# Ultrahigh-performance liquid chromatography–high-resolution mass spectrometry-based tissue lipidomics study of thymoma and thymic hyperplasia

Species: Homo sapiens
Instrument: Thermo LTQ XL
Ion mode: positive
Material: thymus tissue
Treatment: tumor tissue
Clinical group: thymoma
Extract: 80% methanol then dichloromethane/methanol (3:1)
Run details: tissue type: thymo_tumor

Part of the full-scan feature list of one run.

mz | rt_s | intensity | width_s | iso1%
256.252 | 40 | 2.6e4 | 6 | -
198.701 | 40 | 2.2e4 | 7 | -
748.438 | 40 | 1.3e4 | 7 | -
310.237 | 41 | 7.8e4 | 9 | -
196.815 | 41 | 6.3e4 | 6 | -
542.284 | 41 | 6.2e4 | 6 | 35
244.263 | 41 | 5.9e4 | 4 | -
488.298 | 41 | 4.6e4 | 11 | 46
555.523 | 41 | 3.5e4 | 4 | -
156.076 | 41 | 3.3e4 | 11 | -
292.226 | 41 | 2.7e4 | 7 | -
362.337 | 41 | 2.2e4 | 6 | -
562.250 | 41 | 1.9e4 | 4 | -
328.247 | 41 | 1.5e4 | 11 | -
170.066 | 41 | 1.3e4 | 9 | -
330.262 | 41 | 9.7e3 | 12 | -
304.299 | 42 | 8.2e4 | 5 | 18
534.279 | 42 | 7.2e4 | 10 | 28
186.221 | 42 | 6.4e4 | 4 | -
560.331 | 42 | 5.1e4 | 6 | 32
494.285 | 42 | 4.6e4 | 6 | -
256.247 | 42 | 2.4e4 | 5 | -
315.299 | 42 | 1.7e4 | 14 | -
558.315 | 42 | 1.5e4 | 6 | -
214.252 | 42 | 1.3e4 | 4 | -
288.289 | 43 | 8.0e4 | 5 | -
314.268 | 43 | 4.9e4 | 8 | -
567.506 | 43 | 3.1e4 | 7 | -
200.237 | 43 | 3.0e4 | 4 | -
686.460 | 43 | 2.8e4 | 4 | -
544.300 | 43 | 2.3e4 | 8 | -
268.227 | 43 | 1.9e4 | 5 | -
496.300 | 43 | 1.9e4 | 6 | -
730.426 | 43 | 1.8e4 | 5 | -
536.332 | 43 | 1.4e4 | 8 | -
546.316 | 43 | 2.6e4 | 7 | 33
332.197 | 43 | 2.5e4 | 7 | -
355.294 | 43 | 1.7e4 | 11 | -
171.149 | 43 | 1.6e4 | 4 | -
145.169 | 43 | 1.0e4 | 5 | -
316.224 | 44 | 9.4e4 | 5 | 12
238.180 | 44 | 6.9e4 | 4 | -
732.440 | 44 | 3.0e4 | 7 | 67
111.091 | 44 | 2.6e4 | 7 | -
243.135 | 44 | 2.5e4 | 4 | -
198.698 | 44 | 2.5e4 | 8 | -
357.310 | 44 | 2.1e4 | 11 | -
221.153 | 44 | 1.9e4 | 4 | -
104.109 | 44 | 1.6e4 | 7 | -
373.304 | 44 | 1.2e4 | 5 | -
146.117 | 44 | 1.1e4 | 7 | -
665.462 | 44 | 9.4e3 | 4 | -
130.158 | 45 | 8.2e4 | 6 | -
169.076 | 45 | 5.3e4 | 5 | -
196.810 | 45 | 3.6e4 | 5 | -
569.522 | 45 | 3.5e4 | 7 | 43
266.211 | 45 | 3.5e4 | 4 | -
397.199 | 45 | 3.5e4 | 4 | -
442.257 | 45 | 3.0e4 | 4 | -
104.070 | 45 | 2.5e4 | 18 | -
186.148 | 45 | 2.4e4 | 7 | -
356.314 | 45 | 2.1e4 | 6 | -
414.225 | 45 | 1.9e4 | 3 | -
159.027 | 45 | 1.8e4 | 5 | -
270.243 | 45 | 1.5e4 | 11 | -
708.484 | 45 | 1.3e4 | 4 | -
294.206 | 45 | 1.0e4 | 4 | -
660.485 | 45 | 9.1e3 | 4 | -
336.250 | 46 | 9.2e4 | 5 | 11
218.211 | 46 | 7.6e4 | 6 | -
620.434 | 46 | 7.0e4 | 4 | 33
314.341 | 46 | 4.1e4 | 4 | -
369.346 | 46 | 3.1e4 | 5 | -
275.211 | 46 | 2.9e4 | 6 | -
328.357 | 46 | 2.5e4 | 4 | -
641.362 | 46 | 2.5e4 | 4 | -
685.389 | 46 | 1.9e4 | 4 | -
522.255 | 46 | 1.7e4 | 4 | -
546.279 | 46 | 1.3e4 | 4 | -
226.951 | 46 | 1.2e4 | 4 | -
631.500 | 46 | 1.2e4 | 4 | -
235.180 | 46 | 1.1e4 | 8 | -
214.180 | 46 | 1.0e4 | 7 | -
613.488 | 47 | 7.1e4 | 4 | 31
258.279 | 47 | 4.8e4 | 5 | -
597.336 | 47 | 4.2e4 | 5 | -
352.223 | 47 | 3.9e4 | 9 | -
172.133 | 47 | 3.7e4 | 5 | -
295.227 | 47 | 2.7e4 | 5 | -
615.503 | 47 | 2.6e4 | 4 | -
664.459 | 47 | 2.5e4 | 5 | -
581.362 | 47 | 2.3e4 | 5 | -
297.289 | 47 | 1.8e4 | 7 | -
638.327 | 47 | 1.7e4 | 5 | -
158.117 | 47 | 1.6e4 | 6 | -
570.279 | 47 | 1.4e4 | 5 | -
407.336 | 47 | 1.3e4 | 6 | -
279.231 | 47 | 9.8e3 | 12 | -
155.053 | 47 | 9.3e3 | 6 | -
553.311 | 48 | 1.0e5 | 5 | 25
537.337 | 48 | 8.3e4 | 5 | 17
336.229 | 48 | 7.1e4 | 10 | 20
428.335 | 48 | 6.8e4 | 5 | -
472.361 | 48 | 6.8e4 | 4 | -
468.307 | 48 | 6.5e4 | 5 | 26
564.246 | 48 | 5.7e4 | 6 | 26
279.159 | 48 | 5.4e4 | 6 | -
570.255 | 48 | 4.1e4 | 4 | -
506.251 | 48 | 3.2e4 | 4 | -
484.382 | 48 | 2.9e4 | 6 | -
427.066 | 48 | 2.5e4 | 4 | -
590.318 | 48 | 2.2e4 | 4 | -
528.407 | 48 | 2.0e4 | 5 | -
529.298 | 48 | 2.0e4 | 6 | -
572.433 | 48 | 1.7e4 | 4 | -
372.309 | 48 | 1.7e4 | 4 | -
246.170 | 48 | 1.5e4 | 10 | -
591.506 | 48 | 1.4e4 | 4 | -
766.527 | 48 | 1.3e4 | 4 | -
516.388 | 48 | 1.2e4 | 5 | -
218.138 | 48 | 1.1e4 | 12 | -
137.070 | 48 | 1.1e4 | 5 | -
593.521 | 48 | 8.3e3 | 4 | -
406.137 | 49 | 1.0e5 | 4 | -
361.234 | 49 | 7.1e4 | 4 | -
440.357 | 49 | 3.4e4 | 6 | -
390.109 | 49 | 2.4e4 | 4 | -
527.307 | 49 | 2.3e4 | 7 | -
398.325 | 49 | 2.0e4 | 5 | -
282.169 | 49 | 2.0e4 | 12 | -
630.475 | 49 | 1.8e4 | 6 | -
348.286 | 49 | 1.5e4 | 4 | -
131.574 | 49 | 1.4e4 | 5 | -
445.311 | 49 | 1.3e4 | 4 | -
1069.621 | 50 | 8.2e4 | 4 | 53
424.340 | 50 | 6.9e4 | 4 | -
502.270 | 50 | 6.6e4 | 7 | -
1049.558 | 50 | 6.5e4 | 4 | 50
502.244 | 50 | 4.9e4 | 7 | -
384.309 | 50 | 4.7e4 | 6 | -
546.254 | 50 | 4.3e4 | 5 | 41
334.250 | 50 | 4.1e4 | 5 | -
377.208 | 50 | 4.0e4 | 4 | -
396.330 | 50 | 4.0e4 | 5 | -
354.336 | 50 | 2.5e4 | 5 | -
678.474 | 50 | 2.2e4 | 5 | -
391.107 | 50 | 2.1e4 | 4 | -
448.340 | 50 | 2.0e4 | 4 | -
401.286 | 50 | 1.9e4 | 5 | -
718.527 | 50 | 9.0e3 | 4 | -
1025.556 | 51 | 7.1e4 | 6 | 68
590.423 | 51 | 4.1e4 | 5 | 20
352.304 | 51 | 3.4e4 | 5 | -
308.294 | 51 | 2.7e4 | 6 | -
722.500 | 51 | 2.0e4 | 4 | -
586.449 | 51 | 1.8e4 | 6 | -
562.229 | 51 | 1.7e4 | 4 | -
284.294 | 51 | 1.4e4 | 7 | -
617.971 | 51 | 1.3e4 | 5 | -
241.397 | 51 | 9.3e3 | 5 | -
540.246 | 51 | 1.0e5 | 6 | 23
111.510 | 51 | 1.0e5 | 4 | -
544.358 | 51 | 7.1e4 | 5 | -
526.310 | 51 | 5.7e4 | 5 | 28
452.275 | 51 | 5.4e4 | 4 | 19
1021.620 | 51 | 5.4e4 | 4 | 48
544.320 | 51 | 5.3e4 | 5 | -
418.388 | 51 | 5.3e4 | 5 | 26
503.277 | 51 | 5.2e4 | 4 | -
544.314 | 51 | 4.7e4 | 9 | -
196.812 | 51 | 4.7e4 | 5 | -
125.574 | 51 | 3.5e4 | 6 | -
542.320 | 51 | 3.3e4 | 10 | 33
582.292 | 51 | 3.0e4 | 5 | 36
634.450 | 51 | 2.9e4 | 7 | -
544.378 | 51 | 2.4e4 | 6 | -
111.622 | 51 | 2.0e4 | 4 | -
567.328 | 51 | 2.0e4 | 7 | -
542.424 | 51 | 2.0e4 | 6 | -
611.352 | 51 | 2.0e4 | 4 | -
346.270 | 51 | 1.9e4 | 6 | -
740.431 | 51 | 1.6e4 | 4 | -
551.354 | 51 | 1.3e4 | 4 | -
136.086 | 51 | 1.1e4 | 4 | -
342.372 | 52 | 8.1e4 | 5 | -
979.574 | 52 | 8.1e4 | 5 | 68
482.322 | 52 | 5.4e4 | 6 | 21
284.331 | 52 | 3.6e4 | 4 | -
297.242 | 52 | 2.1e4 | 6 | -
361.273 | 52 | 1.9e4 | 5 | -
398.231 | 52 | 1.8e4 | 4 | -
498.398 | 52 | 1.8e4 | 6 | -
572.253 | 52 | 1.6e4 | 6 | -
308.279 | 52 | 1.6e4 | 5 | -
794.443 | 52 | 1.2e4 | 5 | -
780.464 | 52 | 1.1e4 | 5 | -
776.569 | 52 | 1.1e4 | 5 | -
550.287 | 53 | 7.6e4 | 6 | 22
454.372 | 53 | 3.8e4 | 5 | -
444.403 | 53 | 3.5e4 | 5 | -
1047.632 | 53 | 3.1e4 | 6 | -
718.426 | 53 | 2.9e4 | 22 | -
459.328 | 53 | 2.7e4 | 4 | -
415.302 | 53 | 2.4e4 | 4 | -
458.345 | 53 | 2.3e4 | 6 | -
1055.606 | 53 | 2.0e4 | 8 | -
794.750 | 53 | 1.7e4 | 9 | -
724.436 | 53 | 1.5e4 | 6 | -
764.429 | 53 | 1.4e4 | 5 | -
934.524 | 53 | 1.2e4 | 6 | -
664.379 | 53 | 1.2e4 | 8 | -
523.301 | 53 | 9.4e3 | 4 | -
548.298 | 54 | 5.7e4 | 5 | 35
410.346 | 54 | 5.0e4 | 4 | -
688.518 | 54 | 2.2e4 | 6 | -
484.280 | 54 | 2.1e4 | 6 | -
414.320 | 54 | 1.9e4 | 4 | -
760.434 | 54 | 1.9e4 | 11 | -
734.420 | 54 | 1.7e4 | 5 | -
709.446 | 54 | 1.7e4 | 12 | -
576.329 | 54 | 1.6e4 | 10 | -
678.396 | 54 | 1.5e4 | 9 | -
738.414 | 54 | 1.4e4 | 11 | -
746.419 | 54 | 1.2e4 | 21 | -
666.394 | 55 | 6.7e4 | 6 | 26
429.342 | 55 | 6.3e4 | 5 | 21
480.156 | 55 | 5.9e4 | 4 | -
366.320 | 55 | 5.8e4 | 4 | -
997.620 | 55 | 5.1e4 | 4 | 47
286.310 | 55 | 4.9e4 | 5 | -
600.465 | 55 | 4.6e4 | 5 | 38
644.491 | 55 | 4.1e4 | 7 | 36
706.425 | 55 | 3.7e4 | 8 | 45
692.410 | 55 | 3.7e4 | 10 | 49
463.129 | 55 | 2.9e4 | 4 | -
762.451 | 55 | 2.7e4 | 10 | 40
704.409 | 55 | 2.5e4 | 7 | 65
668.411 | 55 | 2.4e4 | 5 | -
281.247 | 55 | 2.3e4 | 5 | -
341.351 | 55 | 2.2e4 | 5 | -
577.368 | 55 | 1.8e4 | 5 | -
554.321 | 55 | 1.6e4 | 5 | -
370.293 | 55 | 1.4e4 | 4 | -
916.515 | 55 | 1.2e4 | 23 | -
682.390 | 55 | 1.1e4 | 4 | -
648.384 | 56 | 8.8e4 | 7 | 25
1031.602 | 56 | 7.5e4 | 8 | 32
556.440 | 56 | 7.0e4 | 4 | 27
242.284 | 56 | 5.9e4 | 4 | -
624.384 | 56 | 4.2e4 | 10 | -
336.325 | 56 | 3.9e4 | 4 | -
609.385 | 56 | 3.0e4 | 5 | -
722.420 | 56 | 2.6e4 | 6 | -
322.294 | 56 | 2.6e4 | 4 | -
690.394 | 56 | 2.6e4 | 7 | -
634.369 | 56 | 2.5e4 | 7 | -
1023.635 | 56 | 2.5e4 | 6 | -
399.393 | 56 | 2.2e4 | 4 | -
744.440 | 56 | 2.0e4 | 6 | 56
496.369 | 56 | 2.0e4 | 5 | -
1033.623 | 56 | 1.9e4 | 4 | -
654.329 | 56 | 1.8e4 | 4 | -
526.408 | 56 | 1.5e4 | 5 | -
730.425 | 56 | 1.4e4 | 20 | -
415.319 | 56 | 1.3e4 | 7 | -
654.395 | 56 | 1.3e4 | 20 | -
517.369 | 56 | 1.3e4 | 4 | -
508.338 | 56 | 1.1e4 | 4 | -
738.452 | 56 | 1.0e4 | 18 | -
552.304 | 57 | 8.5e4 | 5 | -
512.414 | 57 | 7.7e4 | 6 | 19
706.463 | 57 | 6.1e4 | 6 | 53
638.400 | 57 | 5.7e4 | 7 | 32
676.415 | 57 | 5.5e4 | 8 | -
722.457 | 57 | 3.9e4 | 5 | 40
662.399 | 57 | 3.9e4 | 9 | 47
534.293 | 57 | 3.5e4 | 5 | -
596.353 | 57 | 3.2e4 | 4 | -
708.441 | 57 | 3.1e4 | 6 | -
674.399 | 57 | 2.6e4 | 8 | 36
489.317 | 57 | 1.3e4 | 4 | -
764.467 | 57 | 1.3e4 | 22 | -
468.388 | 58 | 7.8e4 | 6 | 20
690.431 | 58 | 7.5e4 | 7 | 32
1025.652 | 58 | 6.5e4 | 4 | 47
326.305 | 58 | 5.9e4 | 6 | 19
1059.636 | 58 | 5.4e4 | 4 | 49
606.374 | 58 | 5.3e4 | 7 | -
473.343 | 58 | 2.7e4 | 4 | -
397.378 | 58 | 2.4e4 | 7 | -
1051.666 | 58 | 2.4e4 | 4 | -
983.606 | 58 | 2.3e4 | 4 | -
658.507 | 58 | 2.1e4 | 5 | -
374.301 | 58 | 1.9e4 | 8 | -
632.389 | 58 | 1.8e4 | 4 | -
991.664 | 58 | 1.8e4 | 4 | -
598.368 | 58 | 1.8e4 | 4 | -
733.445 | 58 | 1.7e4 | 21 | -
124.086 | 58 | 1.6e4 | 6 | -
476.274 | 58 | 1.4e4 | 5 | -
371.362 | 58 | 1.3e4 | 12 | -
311.305 | 58 | 1.3e4 | 4 | -
714.429 | 58 | 1.1e4 | 5 | -
424.362 | 59 | 7.0e4 | 6 | 18
975.637 | 59 | 5.2e4 | 4 | 62
196.807 | 59 | 3.6e4 | 11 | -
429.317 | 59 | 3.0e4 | 5 | -
614.481 | 59 | 3.0e4 | 5 | 44
688.415 | 59 | 2.7e4 | 12 | -
638.437 | 59 | 1.9e4 | 4 | -
782.478 | 59 | 1.6e4 | 4 | -
794.773 | 59 | 1.6e4 | 6 | -
1017.683 | 59 | 1.5e4 | 4 | -
538.312 | 59 | 1.5e4 | 7 | -
912.539 | 59 | 1.3e4 | 4 | -
133.096 | 59 | 1.1e4 | 5 | -
196.728 | 59 | 8.9e3 | 10 | -
959.605 | 59 | 1.0e5 | 4 | 51
380.336 | 59 | 8.2e4 | 6 | 12
622.369 | 59 | 6.3e4 | 7 | 35
526.429 | 59 | 5.2e4 | 5 | 29
570.455 | 59 | 4.4e4 | 6 | 27
933.591 | 59 | 3.0e4 | 5 | -
677.418 | 59 | 2.6e4 | 8 | -
716.446 | 59 | 2.4e4 | 10 | 50
910.525 | 59 | 2.4e4 | 10 | -
665.447 | 59 | 2.2e4 | 6 | -
654.432 | 59 | 2.1e4 | 4 | -
385.291 | 59 | 1.9e4 | 5 | -
522.377 | 59 | 1.7e4 | 4 | -
635.409 | 59 | 1.6e4 | 15 | -
625.387 | 59 | 1.5e4 | 10 | -
339.288 | 59 | 1.4e4 | 4 | -
120.078 | 59 | 1.4e4 | 4 | -
478.323 | 59 | 1.2e4 | 8 | -
518.262 | 59 | 1.2e4 | 6 | -
390.275 | 59 | 1.1e4 | 6 | -
608.352 | 59 | 9.5e3 | 8 | -
730.462 | 60 | 4.0e4 | 12 | 48
672.420 | 60 | 3.1e4 | 6 | 34
446.419 | 60 | 2.6e4 | 4 | -
981.591 | 60 | 2.5e4 | 6 | 74
876.520 | 60 | 2.5e4 | 13 | 66
896.546 | 60 | 2.4e4 | 7 | -
892.514 | 60 | 2.4e4 | 8 | -
578.343 | 60 | 1.9e4 | 8 | -
481.322 | 60 | 1.9e4 | 5 | -
1001.652 | 60 | 1.9e4 | 4 | -
552.327 | 60 | 1.4e4 | 9 | -
808.493 | 60 | 1.3e4 | 9 | -
343.294 | 60 | 1.3e4 | 4 | -
788.416 | 60 | 1.3e4 | 7 | -
814.469 | 60 | 1.3e4 | 4 | -
550.269 | 60 | 1.1e4 | 4 | -
758.456 | 60 | 1.0e4 | 12 | -
218.211 | 60 | 1.0e4 | 27 | -
198.699 | 60 | 9.7e3 | 8 | -
564.328 | 60 | 9.4e3 | 8 | -
482.403 | 61 | 7.7e4 | 5 | 21
409.341 | 61 | 7.1e4 | 6 | -
352.295 | 61 | 6.4e4 | 5 | -
692.446 | 61 | 6.3e4 | 12 | 34
878.536 | 61 | 6.2e4 | 14 | 48
648.421 | 61 | 5.6e4 | 6 | -
556.337 | 61 | 4.6e4 | 5 | 30
894.529 | 61 | 4.1e4 | 9 | 46
254.247 | 61 | 2.8e4 | 5 | -
128.070 | 61 | 2.1e4 | 4 | -
423.320 | 61 | 2.1e4 | 5 | -
766.447 | 61 | 2.1e4 | 9 | -
487.359 | 61 | 1.2e4 | 5 | -
806.478 | 61 | 1.2e4 | 11 | -
778.446 | 61 | 1.1e4 | 13 | -
714.380 | 61 | 1.1e4 | 8 | -
689.419 | 61 | 1.1e4 | 5 | -
882.567 | 61 | 1.1e4 | 8 | -
754.412 | 61 | 8.8e3 | 5 | -
765.473 | 61 | 8.4e3 | 6 | -
369.310 | 62 | 7.4e4 | 5 | -
282.279 | 62 | 4.6e4 | 6 | -
531.271 | 62 | 2.8e4 | 5 | 30
732.390 | 62 | 2.7e4 | 6 | 35
383.325 | 62 | 2.6e4 | 6 | -
312.362 | 62 | 2.2e4 | 5 | -
768.462 | 62 | 2.1e4 | 5 | -
772.421 | 62 | 2.1e4 | 8 | -
341.265 | 62 | 1.8e4 | 4 | -
533.501 | 62 | 1.6e4 | 5 | -
788.468 | 62 | 1.4e4 | 19 | -
776.468 | 62 | 1.1e4 | 18 | -
804.462 | 62 | 1.0e4 | 6 | -
962.557 | 62 | 1.0e4 | 11 | -
328.320 | 62 | 1.0e4 | 4 | -
936.541 | 62 | 9.2e3 | 25 | -
792.462 | 62 | 9.2e3 | 7 | -
836.523 | 62 | 9.0e3 | 6 | -
438.377 | 63 | 8.7e4 | 5 | 18
860.525 | 63 | 5.3e4 | 14 | -
443.332 | 63 | 2.7e4 | 5 | -
292.284 | 63 | 2.5e4 | 4 | -
